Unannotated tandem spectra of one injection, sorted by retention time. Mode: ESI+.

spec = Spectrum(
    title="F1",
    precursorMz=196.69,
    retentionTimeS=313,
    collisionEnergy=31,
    data=[
    (95.14,99),
    (109.18,87),
    (123.15,106),
    (134.28,58),
    (135.18,53),
    (136.04,58),
    (137.20,298),
    (138.22,77),
    (139.16,53),
    (141.16,151),
    (147.14,165),
    (150.16,132),
    (151.25,170),
    (152.18,140),
    (153.08,174),
    (154.05,239),
    (161.19,88),
    (163.99,745),
    (165.10,403),
    (166.29,89),
    (167.08,454),
    (168.05,151),
    (169.19,228),
    (178.06,658),
    (179.10,999),
    (180.26,61),
    (181.08,57),
    (183.10,51)
]
)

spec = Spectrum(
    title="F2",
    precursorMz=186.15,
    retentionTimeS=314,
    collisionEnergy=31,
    data=[
    (97.15,40),
    (110.07,939),
    (111.08,96),
    (116.13,38),
    (123.11,287),
    (125.05,73),
    (126.19,131),
    (127.25,36),
    (129.07,62),
    (131.08,98),
    (139.08,148),
    (140.17,109),
    (141.07,75),
    (142.08,42),
    (143.01,97),
    (145.19,148),
    (149.08,75),
    (151.12,176),
    (153.05,453),
    (153.99,183),
    (155.11,56),
    (157.08,161),
    (158.14,67),
    (159.08,130),
    (167.06,999),
    (168.49,779),
    (169.14,739),
    (170.01,82)
]
)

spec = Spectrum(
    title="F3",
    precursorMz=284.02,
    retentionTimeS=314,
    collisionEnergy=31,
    data=[
    (95.16,43),
    (121.23,40),
    (149.25,63),
    (176.99,84),
    (183.10,40),
    (191.19,39),
    (193.20,50),
    (211.06,40),
    (219.33,54),
    (223.12,107),
    (224.23,146),
    (237.26,142),
    (238.09,44),
    (239.05,87),
    (240.03,46),
    (241.05,51),
    (247.18,156),
    (249.08,617),
    (251.07,507),
    (252.09,174),
    (253.06,61),
    (255.15,105),
    (257.09,52),
    (265.15,999),
    (266.06,466),
    (267.09,258),
    (268.11,59),
    (269.26,40)
]
)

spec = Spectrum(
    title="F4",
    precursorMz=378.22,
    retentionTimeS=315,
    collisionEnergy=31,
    data=[
    (144.95,293),
    (215.73,28),
    (216.79,167),
    (288.46,79),
    (289.11,284),
    (360.21,79),
    (360.94,999)
]
)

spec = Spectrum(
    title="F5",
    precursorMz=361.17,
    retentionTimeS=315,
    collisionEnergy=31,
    data=[
    (144.60,204),
    (211.41,279),
    (216.10,215),
    (217.00,833),
    (261.48,211),
    (269.46,506),
    (281.23,311),
    (288.38,223),
    (291.29,205),
    (305.87,551),
    (308.03,208),
    (313.65,259),
    (315.21,729),
    (317.39,713),
    (319.07,207),
    (325.21,307),
    (329.15,662),
    (330.11,456),
    (331.03,328),
    (332.00,325),
    (333.02,342),
    (334.17,226),
    (335.09,216),
    (342.32,753),
    (343.20,999),
    (346.92,435),
    (348.86,205),
    (361.29,845)
]
)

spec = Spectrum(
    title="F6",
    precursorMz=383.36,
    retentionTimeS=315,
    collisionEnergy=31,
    data=[
    (129.22,56),
    (146.20,29),
    (147.08,32),
    (148.84,45),
    (185.35,63),
    (199.22,127),
    (218.70,22),
    (238.16,41),
    (243.26,55),
    (272.09,29),
    (273.25,84),
    (280.94,77),
    (290.34,71),
    (292.96,82),
    (311.23,285),
    (312.64,26),
    (313.98,129),
    (315.99,91),
    (320.90,70),
    (351.25,43),
    (352.25,24),
    (364.99,776),
    (366.31,31),
    (383.41,999)
]
)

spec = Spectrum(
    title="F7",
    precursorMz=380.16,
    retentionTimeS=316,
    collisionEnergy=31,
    data=[
    (144.39,24),
    (145.05,107),
    (146.01,66),
    (215.77,15),
    (216.80,79),
    (217.78,66),
    (289.10,126),
    (289.96,217),
    (290.88,19),
    (361.22,134),
    (361.95,999),
    (363.00,56)
]
)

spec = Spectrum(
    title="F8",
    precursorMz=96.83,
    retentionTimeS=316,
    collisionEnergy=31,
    data=[
    (55.12,999),
    (69.12,510),
    (79.22,238),
    (81.40,117)
]
)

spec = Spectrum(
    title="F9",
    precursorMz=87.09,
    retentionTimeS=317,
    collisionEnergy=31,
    data=[
    (55.08,999),
    (57.10,94),
    (58.92,18),
    (69.19,663),
    (87.13,19)
]
)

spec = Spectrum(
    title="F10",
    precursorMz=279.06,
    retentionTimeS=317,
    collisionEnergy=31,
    data=[
    (149.06,248),
    (204.85,999),
    (261.12,11)
]
)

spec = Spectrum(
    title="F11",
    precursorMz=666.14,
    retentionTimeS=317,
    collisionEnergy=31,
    data=[
    (286.71,18),
    (358.34,35),
    (382.15,16),
    (384.31,19),
    (407.36,75),
    (485.15,68),
    (486.34,25),
    (532.28,79),
    (533.23,28),
    (543.22,18),
    (577.75,16),
    (603.03,220),
    (603.66,999),
    (604.67,478),
    (605.59,86),
    (608.60,21),
    (609.49,26),
    (610.50,21),
    (611.45,15),
    (615.67,29),
    (632.80,85),
    (633.52,33),
    (634.50,21),
    (635.69,22),
    (646.74,117),
    (647.66,472),
    (648.68,179),
    (649.77,58)
]
)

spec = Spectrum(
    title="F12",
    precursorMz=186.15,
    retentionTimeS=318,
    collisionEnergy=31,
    data=[
    (85.12,39),
    (97.17,41),
    (109.11,50),
    (110.11,999),
    (111.12,105),
    (116.19,46),
    (123.24,195),
    (125.08,95),
    (126.18,174),
    (135.18,35),
    (139.17,148),
    (140.20,177),
    (141.09,64),
    (143.13,140),
    (145.09,51),
    (149.22,109),
    (150.36,63),
    (151.18,109),
    (153.04,539),
    (154.15,249),
    (154.96,64),
    (157.08,170),
    (158.22,47),
    (159.13,47),
    (167.07,837),
    (168.29,534),
    (169.07,802),
    (170.00,47)
]
)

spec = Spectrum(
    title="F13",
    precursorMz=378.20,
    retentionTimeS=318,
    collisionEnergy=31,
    data=[
    (144.95,296),
    (215.62,20),
    (216.74,177),
    (288.27,36),
    (288.99,336),
    (303.07,12),
    (359.29,23),
    (360.33,112),
    (360.97,999)
]
)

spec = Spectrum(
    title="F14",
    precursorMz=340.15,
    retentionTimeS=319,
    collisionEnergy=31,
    data=[
    (129.11,14),
    (135.16,13),
    (145.07,11),
    (147.17,31),
    (149.25,11),
    (187.22,14),
    (189.21,98),
    (195.11,13),
    (203.16,41),
    (213.15,253),
    (231.17,999),
    (247.24,24),
    (249.22,59),
    (279.05,20),
    (293.09,13),
    (295.01,14),
    (304.67,13),
    (305.31,170),
    (307.22,63),
    (308.24,15),
    (311.05,41),
    (321.22,51),
    (323.20,749)
]
)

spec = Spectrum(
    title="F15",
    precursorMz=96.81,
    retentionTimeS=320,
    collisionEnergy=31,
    data=[
    (55.17,393),
    (57.20,173),
    (67.87,106),
    (69.06,905),
    (78.93,999),
    (96.67,165)
]
)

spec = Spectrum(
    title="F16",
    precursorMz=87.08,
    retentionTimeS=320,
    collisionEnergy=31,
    data=[
    (55.11,999),
    (57.20,107),
    (59.13,22),
    (69.16,631),
    (87.18,22)
]
)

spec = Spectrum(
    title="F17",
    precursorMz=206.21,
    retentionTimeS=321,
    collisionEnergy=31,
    data=[
    (173.94,19),
    (191.17,999)
]
)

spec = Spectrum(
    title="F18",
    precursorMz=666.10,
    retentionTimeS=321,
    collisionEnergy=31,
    data=[
    (400.24,368),
    (401.41,93),
    (485.09,153),
    (485.73,77),
    (495.22,96),
    (532.29,999),
    (533.33,149),
    (576.22,73),
    (577.38,141),
    (580.96,92),
    (583.01,77),
    (591.55,95),
    (592.45,96),
    (603.64,550),
    (604.60,573),
    (605.69,315),
    (609.43,139),
    (619.34,74),
    (621.64,103),
    (632.69,104),
    (633.73,184),
    (634.93,90),
    (646.66,124),
    (647.42,811),
    (648.34,950),
    (649.18,160),
    (649.89,107),
    (650.88,84)
]
)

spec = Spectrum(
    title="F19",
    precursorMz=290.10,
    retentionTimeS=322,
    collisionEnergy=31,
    data=[
    (175.10,115),
    (177.15,83),
    (182.07,97),
    (214.93,290),
    (217.11,85),
    (221.23,113),
    (227.10,111),
    (228.13,166),
    (229.01,224),
    (231.23,85),
    (233.04,137),
    (240.20,168),
    (241.18,71),
    (243.10,258),
    (243.99,100),
    (245.10,145),
    (247.07,113),
    (255.17,156),
    (257.11,462),
    (258.05,113),
    (259.07,168),
    (260.26,74),
    (261.01,149),
    (271.16,631),
    (272.10,351),
    (272.92,999),
    (273.98,73),
    (274.92,76)
]
)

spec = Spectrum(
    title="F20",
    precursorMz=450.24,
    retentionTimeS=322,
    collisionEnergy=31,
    data=[
    (144.96,255),
    (199.08,16),
    (215.46,30),
    (216.09,16),
    (216.72,163),
    (288.39,66),
    (289.09,385),
    (337.21,92),
    (338.23,17),
    (361.04,82),
    (417.36,15),
    (432.41,221),
    (433.06,999)
]
)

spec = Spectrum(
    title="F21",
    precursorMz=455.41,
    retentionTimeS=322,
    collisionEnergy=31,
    data=[
    (192.09,66),
    (284.25,78),
    (287.30,56),
    (289.61,43),
    (290.30,80),
    (292.98,51),
    (311.01,46),
    (364.76,46),
    (380.18,68),
    (383.41,96),
    (386.54,123),
    (388.72,97),
    (391.53,44),
    (397.14,42),
    (406.31,49),
    (409.14,98),
    (412.68,55),
    (419.15,270),
    (422.17,120),
    (423.31,181),
    (424.14,80),
    (436.41,357),
    (437.18,999),
    (438.29,285),
    (443.29,97),
    (445.49,245),
    (446.12,63),
    (455.38,472)
]
)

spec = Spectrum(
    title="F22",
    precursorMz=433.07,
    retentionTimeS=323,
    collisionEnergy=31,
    data=[
    (145.12,197),
    (172.15,148),
    (221.24,109),
    (229.10,119),
    (289.12,342),
    (315.40,121),
    (329.16,105),
    (330.19,134),
    (356.93,170),
    (358.02,290),
    (359.07,128),
    (369.81,143),
    (372.93,999),
    (377.07,111),
    (377.87,141),
    (383.32,206),
    (387.17,238),
    (389.51,225),
    (399.94,426),
    (401.17,464),
    (402.00,156),
    (402.94,157),
    (404.94,378),
    (412.29,137),
    (414.13,204),
    (415.27,703),
    (416.35,327),
    (433.41,267)
]
)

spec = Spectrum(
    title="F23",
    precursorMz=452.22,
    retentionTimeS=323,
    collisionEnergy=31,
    data=[
    (144.97,106),
    (146.12,36),
    (216.61,79),
    (217.71,64),
    (288.30,13),
    (288.98,136),
    (289.90,222),
    (290.99,24),
    (360.63,12),
    (361.40,26),
    (362.06,46),
    (433.94,999),
    (435.07,76)
]
)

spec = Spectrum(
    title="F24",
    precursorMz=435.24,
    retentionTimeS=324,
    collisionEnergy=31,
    data=[
    (145.04,366),
    (241.08,307),
    (267.28,217),
    (281.16,213),
    (304.24,254),
    (328.95,338),
    (336.17,575),
    (361.33,394),
    (363.12,295),
    (364.20,698),
    (372.68,322),
    (374.11,408),
    (375.63,320),
    (378.50,286),
    (385.93,365),
    (390.82,409),
    (391.53,285),
    (394.61,339),
    (402.27,999),
    (403.75,344),
    (405.22,593),
    (407.26,252),
    (415.08,212),
    (416.21,377),
    (417.33,801),
    (418.49,455),
    (427.69,456),
    (435.28,464)
]
)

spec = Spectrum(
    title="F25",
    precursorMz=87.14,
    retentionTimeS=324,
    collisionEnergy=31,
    data=[
    (55.14,999),
    (57.16,107),
    (59.10,14),
    (69.14,645)
]
)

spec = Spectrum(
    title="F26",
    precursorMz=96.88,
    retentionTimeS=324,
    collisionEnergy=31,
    data=[
    (55.13,549),
    (69.09,655),
    (79.21,999),
    (97.05,148)
]
)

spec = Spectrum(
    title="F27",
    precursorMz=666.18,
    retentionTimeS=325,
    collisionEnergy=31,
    data=[
    (287.17,50),
    (310.44,82),
    (311.31,48),
    (338.28,111),
    (357.56,58),
    (358.52,56),
    (381.41,51),
    (395.36,50),
    (458.92,56),
    (485.29,84),
    (551.13,61),
    (563.38,50),
    (581.18,535),
    (582.08,91),
    (603.57,134),
    (604.68,188),
    (605.59,113),
    (609.45,59),
    (611.19,83),
    (619.46,65),
    (629.16,307),
    (630.17,79),
    (633.30,250),
    (634.39,161),
    (635.50,67),
    (647.19,999),
    (648.40,417),
    (649.66,81)
]
)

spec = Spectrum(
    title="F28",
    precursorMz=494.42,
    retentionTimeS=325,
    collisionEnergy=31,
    data=[
    (184.09,363),
    (476.35,999),
    (477.29,15)
]
)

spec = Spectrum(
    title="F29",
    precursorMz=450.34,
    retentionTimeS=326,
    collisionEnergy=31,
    data=[
    (144.90,183),
    (216.09,40),
    (216.81,82),
    (288.95,362),
    (360.24,14),
    (360.94,68),
    (432.92,999)
]
)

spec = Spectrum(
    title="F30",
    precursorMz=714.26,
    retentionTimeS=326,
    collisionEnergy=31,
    data=[
    (473.06,466),
    (528.36,232),
    (528.98,999),
    (584.23,121),
    (584.97,590)
]
)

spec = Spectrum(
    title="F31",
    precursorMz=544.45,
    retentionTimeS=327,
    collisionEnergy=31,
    data=[
    (184.16,275),
    (526.33,999),
    (527.28,36)
]
)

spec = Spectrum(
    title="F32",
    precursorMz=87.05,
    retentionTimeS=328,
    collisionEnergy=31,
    data=[
    (55.16,999),
    (57.15,105),
    (59.21,13),
    (69.11,543),
    (87.18,15)
]
)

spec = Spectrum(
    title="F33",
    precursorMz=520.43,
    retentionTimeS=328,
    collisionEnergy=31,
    data=[
    (184.06,317),
    (391.28,23),
    (502.33,999),
    (503.33,58)
]
)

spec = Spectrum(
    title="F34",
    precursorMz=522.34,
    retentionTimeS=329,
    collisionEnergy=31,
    data=[
    (145.01,13),
    (215.73,24),
    (216.65,122),
    (288.86,532),
    (360.09,21),
    (360.94,139),
    (432.06,28),
    (433.06,107),
    (503.40,49),
    (504.42,140),
    (505.02,999)
]
)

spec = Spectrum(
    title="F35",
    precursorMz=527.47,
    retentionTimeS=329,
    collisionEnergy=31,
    data=[
    (221.21,52),
    (243.22,85),
    (274.04,128),
    (327.06,22),
    (354.97,44),
    (452.69,277),
    (481.36,298),
    (483.41,237),
    (509.31,248),
    (510.42,110),
    (527.42,999)
]
)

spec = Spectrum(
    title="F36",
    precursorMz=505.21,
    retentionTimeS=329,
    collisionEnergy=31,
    data=[
    (175.64,83),
    (179.23,94),
    (196.12,129),
    (241.21,88),
    (249.83,76),
    (253.05,101),
    (272.97,134),
    (283.09,101),
    (297.19,201),
    (319.32,63),
    (347.12,133),
    (365.29,124),
    (375.51,125),
    (394.39,67),
    (420.91,168),
    (444.10,66),
    (445.04,96),
    (455.50,90),
    (458.22,92),
    (460.43,219),
    (473.10,999),
    (474.08,93),
    (475.38,80),
    (476.22,67),
    (477.57,138),
    (485.18,90),
    (487.41,389),
    (505.39,67)
]
)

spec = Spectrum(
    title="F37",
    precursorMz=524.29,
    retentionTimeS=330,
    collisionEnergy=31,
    data=[
    (215.98,17),
    (216.80,82),
    (217.72,54),
    (288.94,224),
    (289.94,234),
    (290.87,21),
    (360.75,49),
    (361.85,97),
    (432.38,14),
    (433.22,31),
    (434.00,83),
    (505.37,150),
    (506.05,999),
    (507.00,83)
]
)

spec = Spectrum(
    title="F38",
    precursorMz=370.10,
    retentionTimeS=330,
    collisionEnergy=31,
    data=[
    (135.12,56),
    (147.06,50),
    (149.13,28),
    (161.15,65),
    (163.17,28),
    (175.18,36),
    (177.22,23),
    (189.13,45),
    (201.20,16),
    (203.14,59),
    (215.27,39),
    (217.19,16),
    (219.22,22),
    (229.23,31),
    (233.23,50),
    (243.22,193),
    (245.29,15),
    (247.32,18),
    (257.26,53),
    (259.34,32),
    (260.65,25),
    (261.30,411),
    (271.29,15),
    (273.31,29),
    (287.36,61),
    (313.31,15),
    (335.29,166),
    (353.15,999)
]
)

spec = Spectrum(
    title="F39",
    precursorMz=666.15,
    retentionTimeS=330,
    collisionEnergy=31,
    data=[
    (325.08,97),
    (326.05,155),
    (327.18,82),
    (485.18,107),
    (505.32,69),
    (545.21,76),
    (552.01,169),
    (553.38,282),
    (562.27,80),
    (577.47,84),
    (597.48,74),
    (603.66,176),
    (604.55,166),
    (605.56,130),
    (607.01,89),
    (608.20,207),
    (609.28,999),
    (610.46,100),
    (621.47,66),
    (622.49,69),
    (629.39,190),
    (630.16,87),
    (633.46,433),
    (634.49,131),
    (635.25,121),
    (647.46,542),
    (648.43,401),
    (664.39,155)
]
)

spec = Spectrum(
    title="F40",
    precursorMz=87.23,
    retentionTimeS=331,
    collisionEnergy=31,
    data=[
    (55.07,999),
    (57.17,91),
    (69.15,632),
    (87.09,17)
]
)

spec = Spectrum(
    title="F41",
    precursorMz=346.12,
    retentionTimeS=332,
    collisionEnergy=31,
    data=[
    (285.09,10),
    (311.24,244),
    (313.05,17),
    (329.08,999)
]
)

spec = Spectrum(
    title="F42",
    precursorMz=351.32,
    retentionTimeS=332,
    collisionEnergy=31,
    data=[
    (123.12,49),
    (135.05,43),
    (151.18,41),
    (205.40,44),
    (222.37,37),
    (249.28,52),
    (251.48,38),
    (253.42,86),
    (263.15,63),
    (264.37,169),
    (267.28,48),
    (277.10,60),
    (291.24,53),
    (300.25,66),
    (301.17,40),
    (304.29,51),
    (305.12,54),
    (308.17,52),
    (315.23,46),
    (319.07,371),
    (320.37,63),
    (322.24,77),
    (329.31,59),
    (331.26,43),
    (333.11,999),
    (334.17,235),
    (335.41,124),
    (351.42,40)
]
)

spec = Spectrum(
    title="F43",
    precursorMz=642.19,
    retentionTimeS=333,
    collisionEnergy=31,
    data=[
    (251.35,23),
    (281.21,24),
    (293.44,21),
    (314.89,23),
    (352.44,21),
    (353.27,55),
    (359.21,36),
    (378.89,25),
    (388.78,52),
    (461.46,67),
    (540.42,60),
    (555.32,26),
    (558.28,645),
    (581.22,27),
    (588.25,128),
    (596.90,40),
    (606.14,430),
    (608.75,47),
    (609.47,76),
    (610.48,44),
    (611.49,40),
    (613.45,24),
    (614.64,34),
    (621.28,20),
    (623.45,171),
    (624.21,999),
    (625.38,75),
    (641.90,28)
]
)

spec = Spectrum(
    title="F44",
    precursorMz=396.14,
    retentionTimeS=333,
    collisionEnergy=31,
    data=[
    (153.08,33),
    (189.25,13),
    (203.27,24),
    (245.31,14),
    (264.84,20),
    (269.31,163),
    (287.29,451),
    (305.28,12),
    (361.33,130),
    (363.25,11),
    (377.32,13),
    (379.26,999)
]
)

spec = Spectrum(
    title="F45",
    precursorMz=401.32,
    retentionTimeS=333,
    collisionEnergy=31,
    data=[
    (121.56,83),
    (131.19,35),
    (134.77,33),
    (139.95,92),
    (174.94,42),
    (190.26,92),
    (203.27,137),
    (243.20,122),
    (259.12,58),
    (287.51,104),
    (290.34,62),
    (295.84,35),
    (311.35,70),
    (313.33,30),
    (317.23,123),
    (337.10,45),
    (339.87,138),
    (342.17,137),
    (343.56,84),
    (351.44,58),
    (355.20,349),
    (356.47,68),
    (369.19,999),
    (370.05,40),
    (378.81,101),
    (383.31,751),
    (384.45,666),
    (385.14,111)
]
)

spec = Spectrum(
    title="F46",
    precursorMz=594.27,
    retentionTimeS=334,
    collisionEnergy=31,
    data=[
    (215.93,28),
    (216.90,92),
    (288.91,587),
    (360.27,37),
    (360.95,156),
    (431.77,23),
    (432.87,201),
    (503.83,23),
    (504.98,131),
    (576.98,999)
]
)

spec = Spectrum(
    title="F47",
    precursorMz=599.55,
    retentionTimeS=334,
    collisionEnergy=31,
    data=[
    (221.38,46),
    (358.20,23),
    (363.86,136),
    (371.16,82),
    (443.49,71),
    (445.72,54),
    (506.89,98),
    (508.58,58),
    (524.57,160),
    (528.74,97),
    (564.55,406),
    (567.93,171),
    (580.28,338),
    (581.35,472),
    (582.36,171),
    (599.60,999)
]
)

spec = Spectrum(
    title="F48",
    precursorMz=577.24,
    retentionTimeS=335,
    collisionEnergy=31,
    data=[
    (236.08,236),
    (267.04,287),
    (312.49,497),
    (333.84,281),
    (394.30,305),
    (426.42,480),
    (461.03,352),
    (467.35,314),
    (489.31,252),
    (495.46,321),
    (501.94,728),
    (504.22,254),
    (509.90,289),
    (515.88,221),
    (517.17,613),
    (520.25,928),
    (521.26,482),
    (530.24,983),
    (532.27,324),
    (533.09,307),
    (544.65,999),
    (545.56,376),
    (546.42,293),
    (558.46,650),
    (559.36,554),
    (560.32,813),
    (562.62,267),
    (577.22,492)
]
)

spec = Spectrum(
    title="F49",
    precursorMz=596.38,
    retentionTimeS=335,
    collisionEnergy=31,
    data=[
    (216.53,64),
    (217.50,71),
    (288.43,77),
    (289.05,296),
    (289.96,306),
    (291.01,14),
    (360.51,59),
    (361.24,61),
    (361.95,117),
    (432.18,20),
    (433.01,73),
    (433.98,145),
    (504.47,32),
    (505.49,80),
    (506.21,63),
    (577.42,297),
    (578.13,999),
    (579.09,70)
]
)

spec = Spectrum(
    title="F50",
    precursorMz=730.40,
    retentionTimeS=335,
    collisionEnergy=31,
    data=[
    (325.24,316),
    (326.07,70),
    (353.32,999),
    (354.24,362),
    (413.27,71),
    (427.18,112),
    (603.42,77),
    (616.15,79),
    (617.47,90),
    (649.98,65),
    (655.43,76),
    (658.25,74),
    (669.31,168),
    (685.56,89),
    (697.50,454),
    (698.68,121),
    (699.65,211),
    (700.45,122),
    (701.63,105),
    (702.48,270),
    (703.74,78),
    (711.47,360),
    (712.29,111),
    (712.92,134),
    (713.54,219),
    (714.16,90),
    (720.41,77),
    (728.73,71)
]
)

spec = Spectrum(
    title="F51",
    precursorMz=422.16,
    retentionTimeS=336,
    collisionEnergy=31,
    data=[
    (159.20,20),
    (161.15,17),
    (170.99,12),
    (173.15,11),
    (175.26,19),
    (187.15,12),
    (189.11,21),
    (199.16,15),
    (201.16,22),
    (203.25,27),
    (213.09,15),
    (215.29,47),
    (217.07,14),
    (227.29,11),
    (229.22,18),
    (231.12,11),
    (263.10,13),
    (285.21,22),
    (295.22,145),
    (309.24,16),
    (313.29,346),
    (321.30,13),
    (335.43,12),
    (359.26,17),
    (361.24,14),
    (387.40,62),
    (403.27,22),
    (405.29,999)
]
)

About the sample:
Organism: Rattus norvegicus
Acquired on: Thermo Q Exactive Orbitrap
Study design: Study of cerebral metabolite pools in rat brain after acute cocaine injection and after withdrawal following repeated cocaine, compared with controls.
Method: positive mode, reversed phase C18-PFP
Material: brain tissue
Run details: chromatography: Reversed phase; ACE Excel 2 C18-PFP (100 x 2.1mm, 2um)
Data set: Cocaine administration and withdrawal
